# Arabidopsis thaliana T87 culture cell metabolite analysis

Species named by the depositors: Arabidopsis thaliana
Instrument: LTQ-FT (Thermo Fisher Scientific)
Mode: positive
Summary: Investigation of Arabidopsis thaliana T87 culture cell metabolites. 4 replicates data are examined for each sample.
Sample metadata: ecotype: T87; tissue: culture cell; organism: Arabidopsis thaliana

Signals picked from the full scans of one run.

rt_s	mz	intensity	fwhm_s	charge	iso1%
1216	533.131	2.2e4	7	-	-
1216	1421.016	2.2e4	5	-	-
1216	1071.133	2.1e4	7	-	-
1216	609.150	2.1e4	6	-	-
1216	1093.378	1.8e4	11	-	-
1216	609.232	1.5e4	6	-	-
1216	435.133	1.5e4	7	-	-
1216	609.303	1.2e4	8	-	-
1216	533.121	1.1e4	5	-	-
1216	1218.090	5.6e3	11	-	-
1217	853.111	2.6e4	6	2	129
1217	820.406	1.6e4	10	-	-
1217	609.426	8.6e3	5	-	-
1217	253.220	8.3e3	11	-	-
1218	670.271	3.6e4	7	1	35
1218	820.907	3.1e4	8	3	81
1218	853.813	1.7e4	9	-	-
1218	714.262	1.1e4	12	-	-
1219	984.484	2.9e4	6	-	-
1219	295.267	1.7e4	8	-	-
1221	984.687	3.2e4	8	-	-
1221	252.217	2.9e4	33	-	-
1221	820.573	2.8e4	10	2	101
1221	985.087	2.8e4	8	-	-
1222	984.888	2.8e4	6	-	-
1222	985.485	1.5e4	6	-	-
1222	223.484	7.9e3	14	-	-
1223	820.739	3.8e4	8	3	74
1223	640.229	7.0e3	6	-	-
1224	401.227	1.4e4	7	-	-
1225	266.232	2.9e4	10	-	-
1225	534.635	2.6e4	5	3	93
1225	207.159	6.7e3	28	-	-
1226	403.087	1.2e4	7	-	-
1226	421.117	1.1e4	10	-	-
1226	798.252	9.4e3	5	-	-
1227	425.069	1.8e4	9	-	-
1227	207.159	6.3e3	7	-	-
1229	1360.648	2.1e4	8	-	-
1229	1149.976	1.0e4	6	-	-
1230	1166.554	3.1e4	8	-	-
1230	1360.316	2.8e4	7	-	-
1230	1359.980	2.3e4	6	2	137
1231	1165.694	1.8e4	5	1	114
1231	1149.550	1.5e4	7	-	-
1231	250.209	7.2e3	8	-	-
1232	1165.981	4.0e4	9	-	-
1232	1360.147	3.3e4	7	-	-
1232	1166.410	3.3e4	7	-	-
1233	1165.838	3.1e4	8	1	42
1233	1360.816	2.7e4	8	-	-
1233	1020.608	1.6e4	5	-	-
1233	423.180	1.6e4	6	-	-
1233	391.285	1.3e4	11	-	-
1233	224.185	6.0e3	15	-	-
1234	425.069	1.9e4	9	-	-
1234	670.272	1.6e4	13	1	55
1234	1149.694	1.3e4	9	-	-
1234	420.107	9.3e3	10	-	-
1235	687.843	1.4e4	7	-	-
1236	252.217	3.1e4	9	-	-
1237	271.188	9.4e3	24	-	-
1239	249.206	3.2e4	35	-	-
1240	253.219	6.4e3	7	-	-
1241	266.232	2.3e4	24	-	-
1241	705.238	2.0e4	7	1	39
1241	436.342	1.2e4	20	-	-
1243	521.203	1.3e4	7	-	-
1244	374.145	9.4e3	7	-	-
1245	871.574	1.6e4	6	-	-
1247	556.240	2.9e4	16	1	33
1249	741.265	7.7e3	8	-	-
1250	370.609	3.4e4	7	2	38
1250	370.616	3.1e4	7	2	34
1250	247.074	1.9e4	6	-	-
1250	779.181	1.7e4	6	-	-
1250	393.141	1.6e4	6	-	-
1250	760.198	1.4e4	5	-	-
1251	370.606	2.4e4	7	2	53
1251	595.167	2.2e4	9	-	-
1251	763.182	1.7e4	8	-	-
1251	247.076	1.6e4	7	-	-
1251	825.177	1.5e4	6	-	-
1251	371.108	1.4e4	6	-	-
1251	247.078	1.4e4	6	-	-
1251	460.312	1.2e4	7	-	-
1251	247.072	1.1e4	6	-	-
1252	899.375	1.8e4	20	-	-
1252	381.603	1.1e4	6	-	-
1252	899.429	1.0e4	7	-	-
1252	393.145	8.8e3	5	-	-
1253	903.327	1.4e4	12	-	-
1253	1124.033	8.2e3	7	-	-
1254	752.315	9.0e3	10	-	-
1254	1124.285	1.2e4	7	-	-
1254	898.338	6.1e3	15	-	-
1255	670.272	1.7e4	7	-	-
1256	898.371	3.2e4	19	-	-
1256	266.232	1.5e4	9	-	-
1256	1284.329	1.3e4	6	-	-
1257	926.403	1.6e4	11	-	-
1257	503.192	1.5e4	7	-	-
1258	252.217	3.3e4	22	-	-
1259	899.327	1.1e4	3	-	-
1259	350.141	8.9e3	6	-	-
1259	391.284	6.1e3	13	-	-
1260	705.238	2.5e4	8	1	50
1260	266.233	1.2e4	7	-	-
1261	295.267	1.7e4	18	-	-
1263	377.146	1.5e4	9	-	-
1263	436.335	3.3e3	8	-	-
1264	325.139	8.4e3	6	-	-
1266	584.271	3.6e4	10	1	35
1267	561.195	1.3e4	12	-	-
1267	417.133	1.0e4	10	-	-
1267	760.304	8.0e3	7	-	-
1267	732.272	4.6e3	5	-	-
1269	436.343	1.4e4	32	1	38
1271	594.240	5.5e3	6	-	-
1271	788.298	1.4e4	10	-	-
1271	598.235	6.5e3	12	-	-
1272	816.329	2.4e4	9	1	58
1272	570.276	1.0e4	6	-	-
1272	698.303	8.1e3	17	-	-
1272	765.434	7.2e3	6	-	-
1272	432.260	4.4e3	4	-	-
1273	742.269	3.4e3	4	-	-
1274	639.347	3.3e4	8	1	28
1274	742.293	2.7e4	7	1	49
1274	677.302	1.1e4	6	-	-
1274	223.486	5.8e3	8	-	-
1275	661.329	4.0e4	8	1	28
1275	746.915	1.6e4	5	2	80
1275	684.405	7.7e3	7	-	-
1275	1122.477	5.9e3	6	-	-
1275	789.301	5.2e3	6	-	-
1276	719.217	8.0e3	8	-	-
1277	770.086	6.3e3	5	-	-
1278	714.261	1.1e4	10	-	-
1279	608.386	6.5e3	4	-	-
1282	570.205	4.1e3	12	-	-
1283	575.174	1.8e4	9	-	-
1283	391.285	6.4e3	9	-	-
1284	876.484	1.1e4	6	-	-
1285	253.219	4.9e3	8	-	-
1285	207.159	4.5e3	8	-	-
1287	249.206	2.8e4	18	-	-
1288	404.156	1.3e4	7	-	-
1288	670.272	6.2e3	18	-	-
1288	584.271	1.3e4	8	-	-
1288	719.216	9.5e3	7	-	-
1289	556.240	2.8e4	9	1	37
1289	404.155	1.4e4	13	-	-
1289	561.195	1.2e4	8	-	-
1289	521.202	1.2e4	8	-	-
1289	1094.446	1.1e4	12	-	-
1289	519.198	7.6e3	13	-	-
1289	432.187	7.4e3	8	-	-
1289	361.281	6.1e3	5	-	-
1290	476.229	1.4e4	6	-	-
1290	504.338	7.4e3	5	-	-
1291	714.261	2.4e4	9	-	-
1294	542.245	5.6e3	6	-	-
1294	250.209	4.4e3	7	-	-
1295	252.217	3.2e4	7	1	16
1297	224.185	4.5e3	11	-	-
1298	705.238	2.5e4	9	-	-
1300	728.314	1.9e4	10	1	35
1300	350.141	9.0e3	4	-	-
1301	700.261	1.0e4	10	-	-
1301	540.209	5.6e3	6	-	-
1302	266.232	2.0e4	22	-	-
1302	766.293	1.2e4	14	-	-
1303	611.161	1.1e4	6	-	-
1304	249.207	1.1e4	7	-	-
1305	757.220	2.3e4	6	-	-
1306	570.205	1.7e4	8	-	-
1306	373.129	1.4e4	7	-	-
1306	285.110	8.2e3	8	-	-
1307	1242.601	2.5e4	17	-	-
1307	598.250	1.9e4	8	-	-
1307	698.267	1.0e4	5	-	-
1307	310.164	6.8e3	4	-	-
1308	575.174	2.7e4	10	1	34
1308	691.395	1.2e4	8	-	-
1308	931.789	8.3e3	8	-	-
1309	1064.366	2.8e4	7	-	-
1309	896.354	1.5e4	14	-	-
1309	428.177	1.1e4	12	-	-
1309	207.159	7.1e3	20	-	-
1310	266.232	1.9e4	5	-	-
1310	932.449	1.6e4	9	-	-
1311	1490.521	1.9e4	9	-	-
1311	1241.597	1.6e4	9	3	229
1311	752.314	9.8e3	11	-	-
1312	1241.764	1.6e4	14	3	223
1312	532.327	7.6e3	6	-	-
1312	932.165	5.9e3	6	-	-
1313	931.571	2.9e4	11	-	-
1313	932.323	2.6e4	9	-	-
1313	1064.223	1.3e4	8	-	-
1313	697.862	1.3e4	6	-	-
1313	532.398	7.3e3	6	-	-
1314	932.198	3.1e4	10	-	-
1314	1065.369	2.7e4	20	-	-
1314	1242.932	1.2e4	10	-	-
1315	480.169	2.2e4	6	-	-
1315	931.445	2.0e4	7	-	-
1315	714.261	1.4e4	10	-	-
1315	391.285	7.5e3	20	-	-
1316	252.217	3.6e4	26	-	-
1316	1242.765	1.6e4	15	-	-
1316	1064.892	7.4e3	11	-	-
1317	1065.512	2.0e4	17	-	-
1318	224.185	5.3e3	10	-	-
1319	932.448	1.3e4	4	-	-
1321	249.206	3.3e4	33	-	-
1322	537.601	3.5e4	6	3	65
1322	1003.739	2.4e4	9	-	-
1322	700.282	2.2e4	8	-	-
1322	889.285	2.0e4	9	-	-
1322	295.267	1.9e4	10	-	-
1322	1003.237	1.2e4	6	-	-
1323	803.593	3.5e4	6	-	-
1323	669.329	3.2e4	8	3	106
1323	1066.942	2.4e4	7	-	-
1323	266.232	1.2e4	13	-	-
1324	803.394	3.2e4	9	-	-
1324	669.829	2.2e4	6	-	-
1324	802.792	2.1e4	6	-	-
1324	805.898	1.9e4	6	2	85
1324	1067.342	1.7e4	9	-	-
1324	889.454	1.6e4	9	-	-
1324	984.372	1.1e4	13	-	-
1325	756.272	2.2e4	8	-	-
1325	1333.681	2.1e4	6	-	-
1325	1003.486	2.1e4	6	2	92
1325	1338.319	1.2e4	6	-	-
1325	803.166	7.1e3	7	-	-
1326	724.868	1.3e4	7	-	-
1327	669.496	2.9e4	8	-	-
1327	1067.141	2.3e4	9	-	-
1328	373.128	1.1e4	6	-	-
1328	207.160	6.5e3	9	-	-
1329	575.174	2.5e4	10	-	-
1329	828.419	1.5e4	9	-	-
1329	271.187	8.4e3	9	-	-
1330	598.250	1.1e4	11	-	-
1330	223.484	9.0e3	14	-	-
1331	474.282	1.8e4	6	-	-
1335	966.151	1.9e4	9	-	-
1335	828.132	1.7e4	13	-	-
1336	965.986	1.6e4	13	-	-
1336	480.169	1.5e4	11	-	-
1336	681.277	1.2e4	6	-	-
1339	741.225	3.9e4	7	1	52
1339	786.283	2.2e4	9	1	48
1339	910.334	1.8e4	16	-	-
1339	271.188	1.0e4	8	-	-
1342	908.740	1.6e4	4	-	-
1342	207.159	7.8e3	16	-	-
1342	1016.688	3.7e4	7	-	-
1342	871.449	3.5e4	7	-	-
1342	829.029	1.6e4	6	-	-
1343	1016.522	2.8e4	13	3	128
1343	763.020	1.8e4	5	-	-
1343	1219.631	1.3e4	8	-	-
1343	678.240	1.1e4	6	-	-
1344	762.644	1.7e4	7	-	-
1344	1017.358	1.2e4	5	-	-
1344	340.160	9.4e3	6	-	-
1345	266.232	2.4e4	35	-	-
1345	872.023	2.4e4	7	-	-
1345	295.268	1.8e4	13	-	-
1345	880.359	1.0e4	6	-	-
1346	1219.828	2.0e4	7	-	-
1347	871.306	1.5e4	10	-	-
1347	1070.135	9.8e3	6	-	-
1348	1070.380	1.8e4	9	-	-
1348	856.205	1.6e4	8	-	-
1349	951.339	2.1e4	15	-	-
1349	1222.578	2.0e4	3	-	-
1349	1223.150	1.1e4	15	-	-
1350	1069.756	1.5e4	7	2	164
1351	436.124	1.9e4	6	-	-
1351	778.553	1.8e4	6	-	-
1351	1223.006	1.5e4	8	-	-
1351	778.643	1.4e4	7	-	-
1351	223.485	9.1e3	12	-	-
1352	1070.005	2.2e4	10	-	-
1352	1069.880	2.0e4	17	-	-
1353	1222.437	2.0e4	6	-	-
1353	1070.127	1.9e4	6	-	-
1353	827.652	1.8e4	7	-	-
1353	872.450	1.5e4	6	-	-
1354	266.232	2.8e4	20	-	-
1354	951.115	1.4e4	14	3	151
1354	908.509	1.3e4	4	-	-
1354	728.277	7.7e3	6	-	-
1355	786.283	1.9e4	8	-	-
1355	1015.508	1.4e4	5	-	-
1357	295.267	2.0e4	27	-	-
1357	1222.865	1.5e4	15	-	-
1359	391.284	6.6e3	7	-	-
1360	423.122	7.3e3	4	-	-
1360	295.264	5.2e3	13	-	-
1362	846.216	9.2e3	8	-	-
1365	766.292	1.6e4	17	-	-
1365	223.485	8.9e3	10	-	-
1368	617.132	7.7e3	5	-	-
1369	1036.497	1.2e4	6	-	-
1370	297.583	3.9e4	7	2	31
1370	1211.311	3.5e4	6	1	68
1370	1189.328	2.9e4	4	-	-
1370	640.225	2.4e4	6	-	-
1370	295.267	2.3e4	27	-	-
1370	885.315	2.0e4	6	-	-
1370	297.586	1.9e4	6	-	-
1370	218.102	1.1e4	17	-	-
1371	297.579	1.3e4	7	-	-
1372	926.366	3.4e4	10	-	-
1373	701.206	1.9e4	7	-	-
1373	487.160	1.3e4	5	-	-
1374	271.188	1.1e4	24	-	-
1374	391.284	5.0e3	10	-	-
1375	927.368	1.9e4	10	-	-
1375	931.322	1.3e4	6	-	-
1376	266.232	2.8e4	17	-	-
1376	1009.517	1.3e4	4	-	-
1377	1171.090	1.5e4	4	-	-
1378	1009.017	1.8e4	10	3	109
1379	223.485	1.1e4	7	-	-
1379	865.018	3.0e4	7	-	-
1379	1008.850	1.2e4	5	3	152
1379	373.113	1.2e4	9	-	-
1380	249.206	3.5e4	30	-	-
1380	1170.810	2.4e4	8	-	-
1381	625.178	3.2e4	7	-	-
1381	252.217	3.0e4	13	-	-
1381	786.283	1.9e4	11	-	-
1381	271.188	1.1e4	13	-	-
1382	1182.169	1.9e4	9	-	-
1382	741.225	1.6e4	5	-	-
1382	294.266	1.1e4	5	-	-
1383	1103.560	1.6e4	7	-	-
1383	390.140	1.6e4	8	-	-
1383	865.590	1.3e4	11	-	-
1384	1207.824	3.8e4	10	-	-
1384	540.232	3.3e4	8	1	31
1384	1208.684	2.4e4	15	-	-
1384	1067.411	2.3e4	6	-	-
1384	568.276	2.3e4	7	-	-
1384	1273.252	1.8e4	5	-	-
1385	1062.456	3.0e4	6	1	81
1385	973.786	2.4e4	6	-	-
1385	270.123	2.2e4	6	-	-
1385	402.192	2.1e4	8	-	-
1386	874.371	2.6e4	6	-	-
1386	716.183	2.0e4	6	-	-
1386	1170.663	1.5e4	10	-	-
1387	1034.462	1.6e4	9	-	-
1387	1170.950	1.6e4	15	-	-
1387	1068.415	1.4e4	7	-	-
1387	223.486	1.3e4	17	-	-
1387	270.120	8.5e3	7	-	-
1388	252.217	3.9e4	59	-	-
1388	1207.682	3.6e4	12	-	-
1388	1056.972	2.8e4	15	-	-
1388	1409.133	2.3e4	9	-	-
1388	879.328	1.6e4	5	-	-
1388	546.204	1.3e4	6	-	-
1389	939.974	4.0e4	4	-	-
1389	1208.396	3.7e4	5	-	-
1389	819.121	3.5e4	7	-	-
1389	819.029	3.0e4	9	-	-
1389	1208.538	3.0e4	14	-	-
1389	1125.790	3.0e4	12	-	-
1389	818.848	2.2e4	13	-	-
1389	940.086	2.2e4	5	-	-
1389	218.102	1.9e4	4	-	-
1389	900.529	1.6e4	6	-	-
1390	1286.471	3.6e4	6	-	-
1390	686.288	3.3e4	5	-	-
1390	819.213	3.2e4	11	-	-
1390	1056.846	2.2e4	5	2	176
1390	1286.763	2.2e4	13	-	-
1390	1409.298	1.8e4	13	-	-
1390	1207.537	1.2e4	4	-	-
1390	1125.540	3.7e4	7	-	-
1390	900.832	3.2e4	5	-	-
1390	1057.471	2.7e4	14	-	-
1390	357.116	2.4e4	11	-	-
1390	939.432	2.4e4	10	-	-
1390	1001.036	2.4e4	10	-	-
1390	1228.565	2.0e4	8	-	-
1390	352.156	1.8e4	8	-	-
1391	1057.595	2.4e4	5	-	-
1391	1000.589	2.2e4	3	3	101
1391	939.754	2.2e4	14	-	-
1391	1126.040	2.0e4	14	-	-
